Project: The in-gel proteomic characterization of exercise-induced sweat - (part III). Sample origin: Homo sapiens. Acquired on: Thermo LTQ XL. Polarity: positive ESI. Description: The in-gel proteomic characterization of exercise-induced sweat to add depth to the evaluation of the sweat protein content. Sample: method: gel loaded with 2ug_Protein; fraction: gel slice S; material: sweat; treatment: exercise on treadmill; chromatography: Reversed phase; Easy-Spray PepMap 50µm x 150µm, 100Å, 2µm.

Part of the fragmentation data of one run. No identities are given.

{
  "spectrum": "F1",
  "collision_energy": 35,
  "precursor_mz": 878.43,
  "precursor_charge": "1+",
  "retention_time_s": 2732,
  "data": [[551.44,12],[664.46,12],[747.43,9],[761.50,16],[764.55,10],[765.46,57],[779.50,22],[833.37,22],[843.51,17],[849.93,13],[850.57,59],[859.96,26],[860.70,100],[861.60,91]]
}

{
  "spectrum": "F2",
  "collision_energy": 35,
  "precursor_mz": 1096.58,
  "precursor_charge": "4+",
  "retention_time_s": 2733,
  "data": [[758.56,30],[836.84,33],[932.47,46],[951.46,31],[959.51,25],[991.78,29],[1036.13,33],[1045.75,31],[1080.82,31],[1151.02,26],[1201.55,100],[1437.83,88],[1438.77,40],[1508.89,28]]
}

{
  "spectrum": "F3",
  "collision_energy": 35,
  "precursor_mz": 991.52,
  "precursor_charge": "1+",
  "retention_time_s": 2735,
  "data": [[664.40,19],[692.57,12],[779.48,17],[805.62,14],[860.41,18],[861.60,19],[878.47,100],[892.55,22],[946.55,15],[956.35,11],[963.59,70],[972.76,14],[973.66,94],[974.68,100]]
}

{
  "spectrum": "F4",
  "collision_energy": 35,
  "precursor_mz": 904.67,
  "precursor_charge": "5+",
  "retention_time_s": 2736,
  "data": [[854.28,37],[858.59,65],[875.46,42],[882.25,71],[886.63,25],[892.28,25],[975.66,61],[1000.92,23],[1062.42,30],[1090.26,100],[1094.15,30],[1110.60,32],[1138.39,92],[1144.60,52]]
}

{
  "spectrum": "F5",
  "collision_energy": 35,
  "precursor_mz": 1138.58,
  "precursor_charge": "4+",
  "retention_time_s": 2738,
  "data": [[839.39,46],[932.61,46],[1045.71,58],[1063.66,42],[1075.82,37],[1076.53,45],[1120.62,36],[1122.85,43],[1169.91,52],[1201.97,88],[1202.99,39],[1259.09,39],[1429.44,60],[1438.36,100]]
}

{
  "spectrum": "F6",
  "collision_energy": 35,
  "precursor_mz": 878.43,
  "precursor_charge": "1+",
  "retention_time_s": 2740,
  "data": [[551.43,13],[664.43,10],[692.56,10],[761.38,16],[764.47,8],[765.42,60],[779.51,18],[832.47,9],[833.49,17],[843.49,20],[850.38,81],[859.76,10],[860.48,85],[861.49,100]]
}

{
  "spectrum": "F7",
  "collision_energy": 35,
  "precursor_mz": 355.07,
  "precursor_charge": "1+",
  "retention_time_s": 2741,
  "data": [[267.03,100],[284.95,16],[337.10,5],[339.18,4]]
}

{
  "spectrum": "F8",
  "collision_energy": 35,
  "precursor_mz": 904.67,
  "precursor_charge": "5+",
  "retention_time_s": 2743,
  "data": [[853.85,37],[858.76,61],[878.10,32],[882.59,54],[886.99,43],[890.81,45],[968.39,39],[975.71,78],[1062.09,43],[1090.22,100],[1094.04,39],[1110.75,52],[1138.15,34],[1144.46,67]]
}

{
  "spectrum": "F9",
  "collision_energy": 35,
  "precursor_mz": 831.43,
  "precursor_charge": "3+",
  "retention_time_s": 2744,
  "data": [[635.72,25],[644.36,23],[714.49,21],[782.69,21],[890.33,69],[955.82,19],[963.50,74],[964.16,55],[998.99,64],[999.66,82],[1055.90,100],[1112.11,69],[1112.98,25],[1205.73,22]]
}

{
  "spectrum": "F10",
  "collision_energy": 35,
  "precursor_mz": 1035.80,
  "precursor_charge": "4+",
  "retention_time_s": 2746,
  "data": [[932.64,47],[953.06,54],[959.07,100],[1020.28,54],[1023.09,44],[1110.60,40],[1116.22,55],[1201.40,74],[1202.04,87],[1249.02,45],[1251.07,40],[1258.59,50],[1265.56,39],[1437.98,63]]
}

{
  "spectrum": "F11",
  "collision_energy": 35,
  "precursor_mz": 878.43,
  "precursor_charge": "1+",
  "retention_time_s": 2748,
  "data": [[551.40,13],[664.42,12],[761.47,13],[764.89,9],[765.60,50],[779.63,10],[832.39,12],[833.53,18],[843.60,22],[849.83,14],[850.57,52],[859.82,20],[860.57,73],[861.51,100]]
}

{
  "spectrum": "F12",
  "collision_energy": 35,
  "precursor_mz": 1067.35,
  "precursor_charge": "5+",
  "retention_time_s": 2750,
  "data": [[952.58,70],[972.75,44],[1001.11,89],[1034.18,90],[1037.63,52],[1038.56,60],[1040.67,33],[1048.93,66],[1182.25,33],[1201.57,35],[1205.05,47],[1297.01,51],[1334.59,100],[1437.65,34]]
}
